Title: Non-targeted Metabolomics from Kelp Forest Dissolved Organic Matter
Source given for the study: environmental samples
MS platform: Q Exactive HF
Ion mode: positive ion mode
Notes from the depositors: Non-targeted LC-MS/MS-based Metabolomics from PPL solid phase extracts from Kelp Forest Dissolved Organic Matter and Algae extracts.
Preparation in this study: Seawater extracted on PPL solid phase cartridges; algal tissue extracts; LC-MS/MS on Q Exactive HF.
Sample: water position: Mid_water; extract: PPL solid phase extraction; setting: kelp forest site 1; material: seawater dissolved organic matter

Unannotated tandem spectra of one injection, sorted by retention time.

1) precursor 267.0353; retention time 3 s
73.047 / 100.0
75.027 / 3.7
91.058 / 91.8
211.027 / 6.0
225.043 / 8.9
227.023 / 10.8
229.002 / 37.3
240.947 / 4.5
247.012 / 7.5
248.989 / 5.7
251.003 / 6.6
252.983 / 27.2
265.020 / 22.8
267.035 / 20.5

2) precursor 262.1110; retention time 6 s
73.047 / 42.6
91.058 / 64.1
139.150 / 4.7
144.099 / 3.8
219.777 / 14.3
221.084 / 9.4
239.095 / 100.0
239.120 / 3.3

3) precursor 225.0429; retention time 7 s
51.916 / 1.1
73.047 / 1.9
75.044 / 1.7
91.058 / 1.8
93.054 / 1.8
104.030 / 1.1
126.155 / 1.2
207.032 / 2.0
209.011 / 2.0
209.031 / 1.9
211.010 / 1.9
225.043 / 100.0

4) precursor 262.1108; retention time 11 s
70.937 / 3.9
73.047 / 48.1
91.058 / 55.8
221.083 / 7.9
239.095 / 100.0
239.116 / 3.0

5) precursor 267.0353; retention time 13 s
73.047 / 100.0
91.058 / 84.9
211.028 / 6.2
225.042 / 5.4
227.022 / 10.7
229.002 / 36.0
240.948 / 5.0
247.012 / 6.4
248.988 / 4.6
250.968 / 4.2
251.004 / 7.7
252.983 / 25.2
265.020 / 21.7
267.035 / 21.8

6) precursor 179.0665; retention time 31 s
115.024 / 11.3
133.035 / 80.9
138.040 / 5.3
151.045 / 42.7
156.051 / 100.0
174.025 / 13.1
174.061 / 41.0
179.066 / 10.1

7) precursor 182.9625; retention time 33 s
98.978 / 7.4
113.964 / 6.4
116.989 / 17.9
126.973 / 4.4
134.999 / 51.5
144.983 / 10.1
153.009 / 32.0
160.046 / 4.9
160.064 / 4.9
160.082 / 5.8
162.994 / 100.0
172.978 / 10.7

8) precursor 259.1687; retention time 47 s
57.071 / 5.8
74.097 / 100.0
184.084 / 10.2
213.087 / 4.7
218.054 / 3.1
244.105 / 13.5

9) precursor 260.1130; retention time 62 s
100.076 / 9.7
122.060 / 12.2
124.075 / 9.2
136.076 / 12.6
152.071 / 40.3
154.086 / 25.6
160.097 / 17.0
164.071 / 10.8
182.081 / 30.4
186.076 / 11.7
200.092 / 16.2
214.107 / 58.3
224.091 / 17.0
260.111 / 100.0

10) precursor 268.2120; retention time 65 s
74.097 / 100.0
138.154 / 7.2
180.029 / 7.4
180.102 / 8.7
250.107 / 8.2

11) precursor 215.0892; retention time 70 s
55.019 / 7.1
55.935 / 9.4
69.070 / 7.6
71.930 / 8.9
74.097 / 18.1
83.049 / 12.8
90.948 / 13.7
97.101 / 8.6
113.964 / 14.6
116.071 / 14.5
151.038 / 8.7
168.996 / 8.8
198.112 / 8.7
215.089 / 100.0

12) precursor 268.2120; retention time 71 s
57.071 / 7.5
74.097 / 100.0
81.071 / 3.3
85.065 / 3.1
136.062 / 4.3
176.106 / 3.6
194.118 / 5.0
208.132 / 4.3
223.106 / 3.4
237.929 / 3.4
250.073 / 3.1
250.108 / 14.8
250.146 / 3.1
250.180 / 4.9

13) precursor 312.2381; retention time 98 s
57.071 / 7.2
74.024 / 3.2
74.097 / 100.0
238.144 / 4.1
294.173 / 3.2

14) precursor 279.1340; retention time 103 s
124.076 / 4.6
149.023 / 3.6
159.082 / 3.2
165.114 / 4.6
188.094 / 3.8
217.097 / 3.8
217.134 / 5.0
219.113 / 5.0
229.098 / 5.8
233.129 / 7.2
247.108 / 24.9
261.087 / 4.6
261.124 / 26.5
279.137 / 100.0

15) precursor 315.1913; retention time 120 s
58.066 / 17.7
74.097 / 11.1
93.070 / 13.4
95.086 / 12.8
107.086 / 9.2
135.080 / 9.0
194.118 / 11.3
196.170 / 38.0
226.144 / 9.7
236.128 / 10.7
241.191 / 100.0
254.139 / 36.8
283.165 / 11.0
297.181 / 26.5

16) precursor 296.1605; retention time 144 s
74.024 / 4.6
74.097 / 5.5
132.081 / 3.0
149.096 / 7.6
150.077 / 2.9
162.103 / 33.6
165.091 / 7.5
191.107 / 3.6
192.102 / 4.5
208.133 / 4.8
238.107 / 3.8
250.144 / 11.0
278.147 / 2.9
296.158 / 100.0

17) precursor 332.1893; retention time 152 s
74.097 / 6.6
126.055 / 4.6
138.055 / 4.6
144.065 / 6.0
152.107 / 3.0
154.123 / 12.2
170.081 / 3.3
212.128 / 31.4
254.158 / 6.8
264.141 / 3.7
266.174 / 2.7
272.168 / 10.3
314.179 / 21.1
332.187 / 100.0

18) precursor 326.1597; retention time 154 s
74.024 / 56.1
74.097 / 100.0
80.050 / 31.4
175.112 / 82.9
202.123 / 29.4
203.107 / 86.6
206.082 / 30.7
208.119 / 85.1
248.093 / 29.8
250.130 / 74.7
262.107 / 30.9
266.139 / 49.9
280.146 / 37.1
308.115 / 44.5

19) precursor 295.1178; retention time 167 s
119.086 / 88.1
133.101 / 66.6
147.081 / 80.8
161.059 / 70.3
161.096 / 94.3
165.066 / 66.7
175.075 / 82.6
189.090 / 93.3
203.070 / 66.3
203.104 / 79.6
231.102 / 66.3
249.119 / 76.3
263.139 / 78.4
277.117 / 100.0

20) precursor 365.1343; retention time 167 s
74.097 / 60.4
147.080 / 41.2
157.101 / 40.7
173.096 / 41.0
213.092 / 50.6
259.098 / 48.2
273.115 / 49.8
301.111 / 69.6
305.110 / 41.7
319.124 / 59.5
333.105 / 74.6
333.143 / 68.3
347.120 / 100.0
347.164 / 77.6

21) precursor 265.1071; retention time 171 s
105.070 / 55.6
131.086 / 68.4
145.102 / 68.5
147.081 / 55.3
159.081 / 94.3
163.075 / 63.5
173.096 / 72.6
177.091 / 84.4
191.105 / 61.3
201.091 / 73.9
205.099 / 50.9
206.097 / 50.2
219.099 / 100.0
247.102 / 61.5

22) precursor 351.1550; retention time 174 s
74.097 / 21.5
173.096 / 21.3
175.076 / 20.8
185.096 / 25.1
189.091 / 23.5
213.092 / 29.2
217.086 / 24.4
273.119 / 24.9
287.132 / 23.5
305.105 / 25.6
319.129 / 35.3
333.100 / 44.6
333.147 / 41.8
351.154 / 100.0

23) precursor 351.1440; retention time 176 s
74.097 / 42.7
185.096 / 47.6
187.112 / 47.6
201.090 / 45.4
203.070 / 45.0
213.090 / 54.1
217.083 / 52.1
227.107 / 43.7
259.098 / 48.4
305.106 / 57.4
305.146 / 50.8
319.128 / 60.0
333.097 / 52.7
333.145 / 100.0

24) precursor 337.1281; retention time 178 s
88.076 / 54.1
159.081 / 46.2
175.075 / 51.9
185.097 / 48.1
189.091 / 61.7
199.112 / 42.5
203.107 / 42.9
227.108 / 45.5
231.099 / 53.4
273.114 / 53.2
277.116 / 71.2
291.129 / 59.1
305.112 / 58.8
319.126 / 100.0

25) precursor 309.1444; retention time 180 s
120.081 / 23.2
159.080 / 25.7
161.096 / 33.3
173.097 / 25.1
175.074 / 30.1
189.089 / 24.1
203.069 / 30.0
203.103 / 25.4
217.084 / 31.4
249.123 / 34.1
263.135 / 23.1
277.118 / 27.0
291.132 / 52.8
309.143 / 100.0

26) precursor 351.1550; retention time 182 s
74.097 / 24.5
157.101 / 23.5
173.096 / 32.6
175.076 / 22.9
185.096 / 25.6
187.076 / 24.9
189.092 / 23.3
201.090 / 25.9
213.092 / 24.1
259.099 / 31.0
291.134 / 23.7
319.129 / 58.2
333.142 / 51.1
351.153 / 100.0

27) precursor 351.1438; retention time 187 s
131.085 / 50.6
185.096 / 48.4
187.112 / 50.4
199.112 / 52.7
201.091 / 56.5
213.091 / 55.1
217.084 / 58.8
219.065 / 48.4
245.080 / 59.8
245.118 / 47.5
259.098 / 66.6
305.143 / 51.9
319.129 / 95.9
333.143 / 100.0

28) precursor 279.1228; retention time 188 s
105.070 / 57.1
119.086 / 56.4
131.086 / 53.2
145.101 / 62.1
159.080 / 84.6
163.075 / 58.1
173.097 / 100.0
187.111 / 65.4
191.105 / 62.2
201.090 / 59.3
205.083 / 54.0
215.106 / 71.0
233.115 / 66.8
261.119 / 72.2

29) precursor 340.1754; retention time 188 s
74.097 / 84.9
80.050 / 29.3
88.040 / 100.0
95.086 / 26.3
133.050 / 26.9
175.112 / 20.7
202.122 / 20.2
203.107 / 27.3
208.119 / 67.6
216.898 / 28.4
250.131 / 35.8
280.155 / 89.9
294.135 / 15.4
322.130 / 17.1

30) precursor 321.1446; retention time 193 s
108.045 / 70.3
122.060 / 21.2
138.055 / 21.0
140.071 / 55.1
150.055 / 31.1
164.071 / 20.3
182.081 / 100.0
187.075 / 20.1
201.090 / 23.2
215.105 / 23.5
261.119 / 19.7
289.155 / 35.0
303.131 / 27.0
321.142 / 71.4

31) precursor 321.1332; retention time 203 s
145.101 / 57.1
157.101 / 70.2
159.081 / 75.8
173.096 / 72.6
187.075 / 69.5
201.091 / 97.6
215.071 / 63.4
215.106 / 76.9
229.120 / 55.7
261.117 / 54.8
275.131 / 74.6
289.117 / 56.3
289.155 / 100.0
303.131 / 83.8

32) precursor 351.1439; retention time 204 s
159.081 / 58.1
164.071 / 81.1
173.096 / 74.6
189.091 / 66.1
199.076 / 59.9
201.091 / 71.9
203.106 / 70.3
217.085 / 66.7
245.078 / 66.9
259.099 / 58.3
287.129 / 79.7
305.141 / 72.0
319.128 / 100.0
333.140 / 84.6

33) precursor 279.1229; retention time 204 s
119.086 / 54.8
131.086 / 55.9
145.065 / 48.5
145.101 / 61.2
159.080 / 78.2
161.096 / 49.5
173.096 / 100.0
187.075 / 50.2
187.112 / 66.8
191.069 / 54.6
215.107 / 64.3
219.100 / 71.8
233.115 / 66.4
261.119 / 55.8

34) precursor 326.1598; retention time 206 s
74.024 / 32.8
74.097 / 100.0
80.050 / 29.2
95.086 / 44.2
161.096 / 33.1
175.112 / 33.8
202.123 / 54.4
217.755 / 27.7
248.094 / 31.1
248.126 / 29.9
262.144 / 42.9
280.154 / 72.1
308.115 / 31.8
326.164 / 58.5

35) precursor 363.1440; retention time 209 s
74.097 / 30.3
157.101 / 24.6
173.096 / 23.9
185.096 / 25.4
197.096 / 27.1
201.091 / 23.8
225.091 / 26.5
243.102 / 27.5
257.118 / 27.2
271.134 / 24.8
285.113 / 24.3
299.129 / 31.6
317.141 / 28.9
363.149 / 100.0

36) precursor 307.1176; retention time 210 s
105.070 / 49.3
145.101 / 48.4
159.081 / 83.1
173.096 / 98.0
187.075 / 72.4
189.091 / 53.4
201.091 / 100.0
215.106 / 75.3
220.122 / 97.7
229.084 / 54.1
243.102 / 56.5
247.098 / 61.4
261.114 / 73.6
289.113 / 75.3

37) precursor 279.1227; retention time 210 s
145.065 / 51.7
145.101 / 63.9
159.081 / 79.4
173.096 / 100.0
177.091 / 56.8
187.112 / 74.8
191.070 / 51.8
201.090 / 52.8
205.084 / 52.3
215.107 / 73.3
219.098 / 60.2
233.079 / 56.9
233.116 / 79.5
261.115 / 59.9

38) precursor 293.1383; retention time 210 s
72.081 / 66.9
138.091 / 75.7
145.101 / 70.9
159.081 / 88.7
159.116 / 64.2
173.096 / 88.2
177.091 / 60.0
187.075 / 76.2
187.112 / 80.0
201.089 / 74.5
205.084 / 73.0
247.095 / 65.4
275.098 / 73.6
275.136 / 100.0

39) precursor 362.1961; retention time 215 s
74.097 / 19.7
107.086 / 4.0
124.112 / 9.4
135.080 / 10.9
140.144 / 7.4
151.074 / 4.0
179.069 / 3.8
217.990 / 3.5
256.096 / 2.8
272.200 / 9.6
300.196 / 29.1
316.191 / 24.5
318.206 / 13.2
362.195 / 100.0

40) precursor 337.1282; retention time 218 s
157.101 / 87.4
159.080 / 87.3
173.096 / 83.5
185.096 / 97.0
189.091 / 76.6
213.091 / 76.7
217.085 / 78.2
227.107 / 75.5
231.101 / 100.0
245.118 / 92.5
259.098 / 85.9
273.113 / 87.0
277.114 / 81.7
319.120 / 84.4

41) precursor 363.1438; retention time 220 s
157.102 / 91.4
173.096 / 80.5
183.117 / 86.2
185.096 / 83.6
187.075 / 79.6
211.111 / 81.0
229.121 / 83.3
239.107 / 89.5
257.117 / 100.0
271.133 / 95.4
285.113 / 84.5
299.129 / 94.0
317.137 / 87.9
345.139 / 95.9

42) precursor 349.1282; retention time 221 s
173.096 / 74.4
197.097 / 69.5
199.111 / 65.5
201.091 / 82.2
211.111 / 69.1
215.106 / 100.0
229.121 / 66.6
243.101 / 81.6
257.118 / 65.6
271.099 / 66.7
285.114 / 63.4
289.111 / 70.0
303.125 / 83.1
331.118 / 64.8

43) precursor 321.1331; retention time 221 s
145.101 / 58.3
157.101 / 56.7
159.080 / 55.8
173.096 / 75.5
182.027 / 87.8
187.075 / 54.6
187.112 / 64.1
201.090 / 76.7
215.106 / 100.0
229.120 / 55.4
257.118 / 57.8
275.131 / 63.3
289.155 / 87.0
303.131 / 89.9

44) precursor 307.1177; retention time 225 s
145.101 / 50.7
147.080 / 53.0
157.101 / 52.6
159.081 / 75.4
173.096 / 81.8
187.075 / 56.6
187.112 / 68.6
201.091 / 100.0
215.106 / 77.6
219.099 / 56.6
243.103 / 51.8
247.099 / 60.2
261.114 / 73.4
289.112 / 60.7

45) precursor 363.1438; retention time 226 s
157.101 / 64.5
159.081 / 65.1
173.096 / 100.0
213.091 / 68.5
225.091 / 71.7
227.107 / 72.5
229.122 / 77.8
239.107 / 71.9
243.101 / 90.3
257.118 / 93.4
299.129 / 88.2
317.141 / 81.0
345.104 / 79.4
345.147 / 79.3

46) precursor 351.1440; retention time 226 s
173.097 / 79.6
189.090 / 85.4
199.112 / 90.8
213.092 / 73.6
227.107 / 100.0
231.101 / 92.7
241.121 / 73.7
245.081 / 89.0
245.115 / 90.2
273.113 / 86.5
287.128 / 95.5
305.139 / 72.7
319.129 / 74.7
333.137 / 95.8

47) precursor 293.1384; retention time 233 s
86.097 / 100.0
120.081 / 59.8
145.101 / 48.2
159.080 / 69.3
173.096 / 66.6
180.102 / 52.9
187.075 / 64.9
187.111 / 74.5
201.091 / 55.6
215.106 / 54.1
219.099 / 48.9
229.122 / 48.5
233.079 / 52.6
247.097 / 51.2

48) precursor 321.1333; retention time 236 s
145.101 / 43.0
157.101 / 39.3
159.081 / 43.3
159.117 / 42.4
173.096 / 48.2
187.075 / 41.4
187.112 / 52.1
201.091 / 53.3
215.106 / 66.9
229.122 / 52.5
261.114 / 40.6
275.129 / 42.7
303.127 / 48.2
321.137 / 100.0

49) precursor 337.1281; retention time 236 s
157.101 / 48.0
173.096 / 48.5
175.075 / 48.4
185.097 / 48.6
189.091 / 63.4
203.107 / 52.7
213.091 / 47.3
217.085 / 54.1
227.106 / 41.5
231.101 / 53.4
259.098 / 45.6
273.113 / 49.2
291.125 / 54.8
337.127 / 100.0

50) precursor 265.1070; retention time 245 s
131.086 / 56.9
133.101 / 49.4
145.101 / 65.3
149.096 / 52.4
159.080 / 85.3
163.075 / 54.0
173.096 / 68.2
177.091 / 97.0
191.106 / 62.0
205.085 / 100.0
205.121 / 48.9
219.101 / 85.4
247.105 / 69.8
265.110 / 89.0

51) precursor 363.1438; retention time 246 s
157.101 / 48.5
187.112 / 38.1
197.096 / 44.9
215.106 / 43.4
217.761 / 39.5
239.107 / 45.4
243.102 / 39.1
257.118 / 45.5
271.134 / 47.6
285.115 / 41.2
299.129 / 43.8
317.140 / 46.3
345.138 / 47.3
363.147 / 100.0

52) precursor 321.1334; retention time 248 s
145.101 / 47.6
173.096 / 59.4
187.075 / 52.3
187.112 / 54.4
201.091 / 59.3
215.070 / 47.1
215.106 / 72.4
229.085 / 46.9
229.123 / 51.9
243.103 / 50.2
261.115 / 50.8
275.129 / 68.2
303.125 / 62.4
321.137 / 100.0

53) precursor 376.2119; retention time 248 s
74.097 / 26.7
93.070 / 3.6
97.101 / 2.3
107.086 / 10.6
109.064 / 3.9
125.096 / 4.2
153.091 / 6.4
164.106 / 4.1
206.118 / 33.5
220.047 / 3.0
332.222 / 7.4
334.235 / 2.5
358.205 / 8.3
376.209 / 100.0

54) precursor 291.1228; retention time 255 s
143.085 / 45.5
145.101 / 42.5
157.102 / 62.8
173.096 / 42.7
185.096 / 57.8
189.091 / 49.6
199.112 / 47.7
203.070 / 43.5
203.105 / 53.3
213.091 / 44.4
217.122 / 52.9
231.100 / 63.8
245.118 / 66.0
291.126 / 100.0

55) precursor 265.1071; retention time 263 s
119.086 / 56.1
131.086 / 66.2
145.101 / 65.1
149.096 / 57.2
159.080 / 97.8
163.075 / 60.3
173.096 / 74.2
177.091 / 100.0
187.075 / 60.4
191.107 / 84.1
205.084 / 96.4
205.122 / 55.1
219.100 / 90.4
265.111 / 76.4

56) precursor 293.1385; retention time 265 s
145.101 / 57.9
159.080 / 79.8
159.117 / 62.3
173.096 / 100.0
177.090 / 51.0
187.075 / 55.4
187.112 / 99.8
201.091 / 63.5
215.106 / 70.7
229.122 / 61.4
233.079 / 55.5
233.115 / 60.7
247.132 / 59.6
275.129 / 52.9

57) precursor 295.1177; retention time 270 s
133.101 / 48.8
145.101 / 46.1
147.080 / 58.5
161.096 / 75.0
175.075 / 85.5
175.111 / 50.1
189.091 / 100.0
203.107 / 71.9
207.101 / 57.7
217.086 / 75.5
217.122 / 48.3
231.102 / 49.1
235.095 / 69.1
295.115 / 58.9

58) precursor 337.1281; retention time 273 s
74.097 / 55.8
157.101 / 46.1
173.096 / 49.4
185.096 / 47.3
187.112 / 51.0
189.091 / 52.7
203.106 / 49.3
204.102 / 83.8
217.085 / 54.5
231.102 / 75.9
259.097 / 55.7
264.123 / 100.0
273.113 / 48.0
337.125 / 74.8

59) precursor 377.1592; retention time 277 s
74.097 / 71.8
173.097 / 73.7
183.117 / 72.8
201.091 / 75.5
211.112 / 76.9
213.091 / 77.5
225.128 / 72.8
229.122 / 73.1
253.121 / 75.7
257.117 / 83.0
271.133 / 100.0
285.112 / 73.3
313.144 / 81.8
331.155 / 71.3

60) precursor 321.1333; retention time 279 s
145.101 / 43.3
157.101 / 41.5
159.080 / 42.4
173.096 / 56.8
187.076 / 38.9
187.112 / 65.4
201.091 / 58.2
215.106 / 75.1
229.122 / 49.8
243.102 / 47.8
257.117 / 43.9
261.114 / 46.9
275.129 / 59.3
321.137 / 100.0

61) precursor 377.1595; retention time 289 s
157.101 / 74.5
173.097 / 74.2
201.090 / 71.8
211.112 / 80.8
213.091 / 68.0
215.105 / 73.7
225.127 / 67.0
227.105 / 68.2
229.122 / 79.3
239.107 / 69.9
257.118 / 77.6
271.134 / 100.0
285.149 / 73.6
313.143 / 76.6

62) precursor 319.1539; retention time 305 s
157.101 / 59.2
171.117 / 50.1
173.096 / 52.8
185.096 / 58.4
185.132 / 49.0
199.076 / 47.2
199.112 / 59.4
213.091 / 65.8
213.127 / 58.3
227.106 / 47.3
259.134 / 47.8
273.149 / 53.9
287.137 / 51.5
319.157 / 100.0

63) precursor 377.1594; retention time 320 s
157.102 / 40.1
173.096 / 41.3
215.107 / 35.6
225.128 / 36.6
229.123 / 36.9
239.108 / 38.0
253.122 / 45.6
257.117 / 38.5
271.133 / 54.6
299.127 / 42.0
313.143 / 37.4
317.140 / 39.8
359.146 / 37.3
377.164 / 100.0

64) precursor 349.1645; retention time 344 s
157.101 / 72.0
173.096 / 67.1
201.091 / 71.1
215.106 / 85.9
229.122 / 84.5
243.101 / 78.4
243.138 / 77.0
257.117 / 65.9
271.133 / 87.9
285.149 / 82.6
289.145 / 66.1
303.160 / 71.7
317.096 / 88.8
349.168 / 100.0

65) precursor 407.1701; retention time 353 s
69.071 / 65.3
74.097 / 45.7
105.070 / 26.1
189.091 / 24.3
199.112 / 25.7
213.127 / 24.1
217.923 / 31.8
227.106 / 27.7
241.122 / 36.9
255.137 / 24.0
283.133 / 32.6
301.144 / 26.8
343.153 / 27.9
407.164 / 100.0

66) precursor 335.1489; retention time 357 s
145.101 / 40.7
157.101 / 43.1
159.117 / 40.1
173.096 / 50.5
187.112 / 53.8
201.091 / 39.5
201.127 / 40.8
215.107 / 68.6
229.122 / 73.5
243.138 / 38.9
257.117 / 63.7
275.127 / 47.4
289.143 / 39.1
335.148 / 100.0

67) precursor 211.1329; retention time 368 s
71.050 / 15.3
95.086 / 12.2
107.086 / 10.7
109.065 / 10.6
111.044 / 20.2
123.081 / 100.0
125.096 / 20.0
137.096 / 16.2
151.075 / 16.3
151.112 / 25.8
153.091 / 75.4
165.128 / 11.9
193.121 / 15.9
211.131 / 78.1

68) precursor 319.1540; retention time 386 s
119.086 / 35.7
145.101 / 36.8
157.101 / 50.9
171.117 / 51.6
185.132 / 37.4
199.112 / 58.9
213.127 / 46.9
217.121 / 35.4
227.107 / 38.0
241.121 / 43.4
259.133 / 57.1
273.148 / 52.3
301.143 / 40.6
319.152 / 100.0

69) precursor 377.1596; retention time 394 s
81.070 / 32.6
173.096 / 34.1
183.117 / 33.8
197.133 / 31.3
199.112 / 29.8
211.113 / 34.8
229.122 / 32.9
243.138 / 29.7
253.123 / 33.1
257.117 / 30.9
285.149 / 32.4
299.128 / 40.3
317.139 / 32.2
377.156 / 100.0

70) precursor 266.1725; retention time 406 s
136.084 / 4.8
146.104 / 5.9
149.096 / 5.0
160.121 / 9.6
174.101 / 5.2
174.136 / 5.2
178.095 / 6.0
188.115 / 6.5
192.075 / 9.6
206.090 / 7.7
206.125 / 9.2
220.141 / 6.7
234.084 / 13.4
266.171 / 100.0

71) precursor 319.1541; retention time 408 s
119.086 / 37.6
157.101 / 52.4
171.117 / 59.7
185.096 / 41.6
185.132 / 43.0
199.112 / 66.1
199.147 / 36.6
213.128 / 52.7
231.138 / 41.5
241.122 / 44.2
245.117 / 42.2
259.132 / 63.4
273.148 / 52.5
319.152 / 100.0

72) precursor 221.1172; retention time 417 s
105.070 / 35.8
119.086 / 47.1
133.101 / 55.2
137.060 / 37.0
147.081 / 23.5
147.117 / 34.8
161.060 / 29.6
161.096 / 66.1
161.133 / 27.4
165.055 / 72.6
175.112 / 35.5
189.091 / 28.4
203.107 / 47.6
221.116 / 100.0

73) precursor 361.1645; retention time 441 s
107.086 / 28.7
119.086 / 28.2
145.101 / 24.2
157.101 / 26.2
185.097 / 28.0
199.111 / 33.4
227.107 / 33.7
241.122 / 42.4
255.137 / 38.1
269.117 / 27.1
269.153 / 25.9
301.143 / 25.3
343.152 / 25.4
361.162 / 100.0

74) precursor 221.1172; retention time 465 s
105.070 / 35.8
119.086 / 47.9
133.101 / 62.6
137.096 / 18.0
147.080 / 27.0
147.117 / 40.6
161.096 / 93.4
161.132 / 31.4
175.112 / 19.8
175.148 / 31.9
179.106 / 25.9
189.091 / 20.3
203.107 / 42.9
221.116 / 100.0

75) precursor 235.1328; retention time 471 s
105.070 / 41.2
119.086 / 67.3
133.101 / 63.9
147.081 / 41.5
147.117 / 56.5
161.096 / 48.7
161.133 / 41.1
175.076 / 47.0
175.112 / 100.0
175.148 / 34.7
183.102 / 34.5
189.128 / 40.7
207.138 / 44.6
235.131 / 67.6

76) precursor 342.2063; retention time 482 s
74.097 / 36.0
93.070 / 11.9
96.045 / 51.1
107.086 / 13.3
119.086 / 12.0
145.102 / 15.1
162.128 / 24.3
166.123 / 11.8
188.108 / 19.3
190.123 / 100.0
199.148 / 13.9
296.201 / 16.8
324.196 / 32.3
342.210 / 61.6

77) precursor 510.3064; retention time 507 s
57.071 / 9.9
74.097 / 100.0
107.086 / 3.9
221.148 / 3.1
221.166 / 3.1
492.368 / 10.7

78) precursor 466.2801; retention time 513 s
57.071 / 10.2
74.097 / 100.0
164.933 / 3.0
218.223 / 10.3

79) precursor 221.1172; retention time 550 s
85.029 / 100.0
105.070 / 43.3
107.086 / 22.9
119.086 / 90.7
133.101 / 75.6
147.081 / 33.9
147.117 / 56.5
161.096 / 57.6
161.132 / 77.0
175.112 / 65.1
175.148 / 30.9
203.106 / 24.5
203.142 / 24.6
221.114 / 69.5

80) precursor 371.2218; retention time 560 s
74.097 / 8.4
81.070 / 9.3
93.070 / 8.0
95.086 / 8.5
105.070 / 7.0
107.086 / 10.3
119.086 / 8.3
133.102 / 9.1
157.101 / 8.1
161.096 / 8.1
180.114 / 6.8
222.131 / 7.1
311.164 / 9.3
371.225 / 100.0

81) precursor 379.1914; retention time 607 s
74.097 / 9.2
81.071 / 8.7
95.086 / 11.5
107.086 / 10.3
109.065 / 9.0
109.102 / 9.2
119.086 / 8.3
121.101 / 12.8
133.101 / 8.9
145.102 / 9.2
159.117 / 8.4
219.201 / 16.5
303.331 / 8.6
379.188 / 100.0

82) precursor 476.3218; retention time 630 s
57.070 / 14.0
74.097 / 100.0
89.060 / 6.5
377.282 / 5.0

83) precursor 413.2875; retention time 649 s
57.071 / 4.9
72.896 / 4.3
74.097 / 7.4
184.984 / 5.5
193.047 / 3.8
216.805 / 22.9
216.832 / 12.5
243.052 / 4.4
303.320 / 10.2
378.075 / 5.6
413.284 / 100.0

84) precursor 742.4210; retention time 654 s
57.071 / 11.7
74.097 / 100.0
303.323 / 12.1
357.146 / 50.0

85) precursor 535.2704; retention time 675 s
74.097 / 25.3
89.909 / 7.3
163.062 / 4.5
435.252 / 7.5
447.214 / 11.3
507.273 / 12.4
535.270 / 100.0

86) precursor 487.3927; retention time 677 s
53.629 / 5.4
62.706 / 4.1
74.097 / 100.0
82.246 / 4.9
88.550 / 5.2
188.044 / 5.2
217.472 / 29.9

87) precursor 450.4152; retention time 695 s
57.071 / 11.4
74.097 / 100.0
123.893 / 4.7
127.976 / 4.8
282.240 / 4.5
303.300 / 5.0
303.335 / 16.3
381.006 / 4.3

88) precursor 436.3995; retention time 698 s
57.071 / 10.2
59.106 / 6.3
74.097 / 100.0
83.275 / 5.8
86.631 / 5.0
96.268 / 5.1
134.490 / 5.7
162.381 / 5.8
164.789 / 6.4
220.682 / 16.0

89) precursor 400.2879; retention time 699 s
57.070 / 14.7
74.097 / 100.0
231.202 / 4.6
303.336 / 5.6

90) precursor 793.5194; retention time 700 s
57.071 / 5.0
74.097 / 39.3
103.916 / 4.4
220.023 / 10.8
325.744 / 3.9
335.165 / 100.0
376.189 / 12.2
476.679 / 4.1

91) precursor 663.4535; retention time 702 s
55.028 / 4.1
57.071 / 23.1
251.046 / 4.3
327.078 / 36.4
383.141 / 52.6
439.203 / 58.4
495.266 / 100.0
551.329 / 39.8
607.393 / 8.3
